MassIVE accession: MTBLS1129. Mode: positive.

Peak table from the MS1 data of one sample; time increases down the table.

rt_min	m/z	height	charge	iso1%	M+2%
9.52	220.023	5.3e3	-	-	-
9.56	569.366	4.6e3	1	34	17
9.57	147.933	3.9e3	-	-	-
9.65	229.139	8.2e3	-	-	-
9.69	229.142	8.0e3	-	-	-
9.76	429.373	5.3e3	1	33	5
9.90	416.363	8.9e3	1	27	-
9.94	738.547	6.2e3	1	39	-
9.97	217.104	1.3e4	-	-	-
10.00	216.918	2.4e4	-	-	-
10.00	209.202	1.5e4	-	-	-
10.00	332.333	1.1e4	-	-	-
10.00	310.313	8.5e3	-	-	-
10.00	141.001	6.9e3	-	-	-
10.00	393.212	6.5e3	-	-	-
10.00	280.098	6.5e3	-	-	-
10.00	316.933	6.0e3	-	-	-
10.00	167.994	4.9e3	-	-	-
10.01	125.085	2.2e4	-	-	-
10.01	236.073	5.4e3	-	-	-
10.01	136.021	4.0e3	-	-	-
10.03	229.142	1.0e4	-	-	-
10.05	123.091	1.2e4	-	-	-
10.07	220.026	5.1e3	-	-	-
10.09	532.384	8.8e3	-	-	-
10.10	162.102	4.2e3	-	-	-
10.10	722.551	6.7e3	1	41	9
10.12	109.076	5.5e3	-	-	-
10.14	220.023	5.1e3	-	-	-
10.16	558.484	2.6e4	1	34	6
10.16	518.493	1.4e4	1	33	-
10.17	229.142	9.1e3	-	-	-
10.17	492.477	6.1e3	1	35	8
10.19	229.139	9.4e3	-	-	-
10.21	220.026	5.1e3	-	-	-
10.21	137.107	4.0e3	-	-	-
10.21	362.929	3.9e3	-	-	-
10.22	220.023	5.0e3	-	-	-
10.22	445.365	5.2e3	1	32	13
10.25	229.139	8.9e3	-	-	-
10.29	229.142	8.3e3	-	-	-
10.38	185.115	6.6e3	-	-	-
10.40	362.923	4.3e3	1	12	-
10.41	110.071	7.4e3	-	-	-
10.42	236.073	5.7e3	-	-	-
10.43	229.139	8.6e3	-	-	-
10.46	229.142	8.8e3	-	-	-
10.47	220.026	4.8e3	-	-	-
10.50	138.102	8.5e3	-	-	-
10.50	284.297	1.4e4	-	-	-
10.50	338.341	8.3e3	-	-	-
10.50	141.001	7.5e3	-	-	-
10.50	310.313	6.1e3	-	-	-
10.50	370.358	6.0e3	-	-	-
10.50	280.099	5.8e3	-	-	-
10.50	393.212	5.7e3	-	-	-
10.50	167.995	4.4e3	-	-	-
10.51	102.128	2.3e4	1	7	-
10.51	150.102	7.0e3	-	-	-
10.51	274.273	4.9e3	-	-	-
10.51	111.091	1.3e4	-	-	-
10.51	166.106	9.0e3	-	-	-
10.53	100.112	7.5e3	-	-	-
10.53	724.569	6.6e3	1	47	12
10.55	97.076	5.3e3	-	-	-
10.55	663.496	8.8e3	1	40	-
10.57	437.195	9.6e3	1	25	-
10.58	413.266	5.3e4	1	19	-
10.58	405.261	4.3e4	-	-	-
10.58	147.103	4.0e4	-	-	-
10.58	361.233	1.8e4	-	-	-
10.58	217.107	1.2e4	-	-	-
10.58	121.966	1.1e4	-	-	-
10.58	359.241	1.1e4	-	-	-
10.58	236.073	9.2e3	1	14	-
10.58	326.875	7.6e3	-	-	-
10.58	301.076	6.5e3	-	-	-
10.58	123.964	5.2e3	-	-	-
10.58	441.297	5.2e3	-	-	-
10.58	447.904	5.2e3	-	-	-
10.58	425.215	4.2e3	-	-	-
10.59	625.392	3.8e4	1	29	-
10.59	106.059	2.1e4	-	-	-
10.59	669.417	2.0e4	1	31	-
10.59	713.443	8.0e3	1	32	-
10.59	421.208	5.8e3	-	-	-
10.59	254.141	5.0e3	-	-	-
10.59	261.130	3.5e4	1	9	-
10.59	900.569	2.4e4	-	-	-
10.59	165.112	2.3e4	-	-	-
10.59	523.856	1.9e4	1	35	-
10.59	576.410	1.4e4	-	-	-
10.59	828.553	1.3e4	-	-	-
10.59	620.436	1.1e4	-	-	-
10.59	148.086	1.1e4	-	-	-
10.59	163.098	8.8e3	-	-	-
10.59	189.114	8.3e3	-	-	-
10.59	213.112	5.1e3	-	-	-
10.59	207.125	4.9e3	-	-	-
10.59	190.107	4.3e3	-	-	-
10.60	727.568	5.5e4	-	-	-
10.60	782.851	5.5e4	-	-	-
10.60	349.184	5.1e4	1	12	-
10.60	305.158	2.9e4	1	12	-
10.60	766.577	2.0e4	-	-	-
10.60	860.607	1.7e4	-	-	-
10.60	393.211	1.7e4	-	-	-
10.60	723.495	1.7e4	-	-	-
10.60	309.089	1.6e4	-	-	-
10.60	818.600	1.2e4	1	37	-
10.60	749.511	1.1e4	-	-	-
10.60	524.276	8.0e3	-	-	-
10.60	306.892	7.8e3	-	-	-
10.60	697.477	7.6e3	-	-	-
10.60	184.985	7.3e3	-	-	-
10.60	481.264	6.6e3	-	-	-
10.60	327.200	6.0e3	-	-	-
10.60	786.887	5.0e4	-	-	-
10.60	239.966	4.7e4	-	-	-
10.60	796.618	4.5e4	1	35	-
10.60	344.874	3.5e4	-	-	-
10.60	806.569	3.1e4	1	30	-
10.60	273.914	3.0e4	-	-	-
10.60	494.810	2.3e4	-	-	-
10.60	776.555	2.3e4	1	24	-
10.60	734.847	2.1e4	-	-	-
10.60	830.566	1.7e4	1	30	-
10.60	385.902	1.6e4	-	-	-
10.60	870.548	1.4e4	1	46	-
10.60	328.897	1.1e4	-	-	-
10.60	492.812	1.1e4	-	-	-
10.60	804.555	1.0e4	1	70	-
10.60	822.637	8.5e3	-	-	-
10.60	311.085	7.3e3	-	-	-
10.60	845.538	7.1e3	-	-	-
10.60	767.548	6.8e3	-	-	-
10.60	742.535	6.2e3	-	-	-
10.60	755.543	6.1e3	-	-	-
10.60	729.585	5.9e3	-	-	-
10.60	802.519	4.2e3	-	-	-
10.61	769.557	5.5e4	-	-	-
10.61	413.783	5.2e4	2	39	-
10.61	395.758	4.7e4	2	46	-
10.61	627.535	4.5e4	1	38	13
10.61	724.524	4.1e4	-	-	-
10.61	371.264	3.7e4	2	45	-
10.61	232.927	3.1e4	-	-	-
10.61	750.539	3.1e4	1	55	-
10.61	504.344	3.1e4	1	25	-
10.61	184.072	2.4e4	-	-	-
10.61	198.940	2.4e4	-	-	-
10.61	385.280	2.2e4	2	35	-
10.61	838.628	2.1e4	1	36	-
10.61	778.572	2.0e4	-	-	-
10.61	424.778	1.9e4	-	-	-
10.61	763.608	1.9e4	-	-	-
10.61	779.561	1.8e4	2	67	-
10.61	822.506	1.8e4	-	-	-
10.61	464.748	1.7e4	2	42	-
10.61	426.321	1.6e4	2	45	-
10.61	502.295	1.6e4	1	29	-
10.61	391.778	1.4e4	-	-	-
10.61	605.551	1.4e4	1	35	-
10.61	257.939	1.4e4	-	-	-
10.61	405.790	1.3e4	2	55	-
10.61	717.588	1.3e4	-	-	-
10.61	381.742	1.2e4	2	37	-
10.61	718.579	1.2e4	-	-	-
10.61	425.786	1.2e4	-	-	-
10.61	331.844	1.1e4	-	-	-
10.61	425.311	1.1e4	-	-	-
10.61	336.219	1.1e4	-	-	-
10.61	392.286	1.1e4	-	-	-
10.61	387.770	1.1e4	-	-	-
10.61	321.210	1.1e4	-	-	-
10.61	361.272	1.1e4	-	-	-
10.61	730.584	1.0e4	-	-	-
10.61	793.069	9.8e3	2	107	-
10.61	720.583	9.5e3	1	44	-
10.61	490.813	9.2e3	-	-	-
10.61	319.193	9.2e3	-	-	-
10.61	360.848	8.8e3	-	-	-
10.61	216.950	8.6e3	-	-	-
10.61	738.532	8.5e3	-	-	-
10.61	270.922	8.4e3	-	-	-
10.61	461.800	8.3e3	-	-	-
10.61	702.547	8.1e3	-	-	-
10.61	404.788	8.0e3	-	-	-
10.61	372.772	8.0e3	-	-	-
10.61	451.742	7.6e3	-	-	-
10.61	398.764	7.5e3	-	-	-
10.61	548.407	7.2e3	-	-	-
10.61	530.323	7.2e3	-	-	-
10.61	478.763	7.1e3	-	-	-
10.61	291.888	6.3e3	-	-	-
10.61	789.050	6.1e3	-	-	-
10.61	806.077	5.6e3	-	-	-
10.61	473.736	5.5e3	-	-	-
10.61	700.527	5.4e3	-	-	-
10.61	389.303	5.3e3	-	-	-
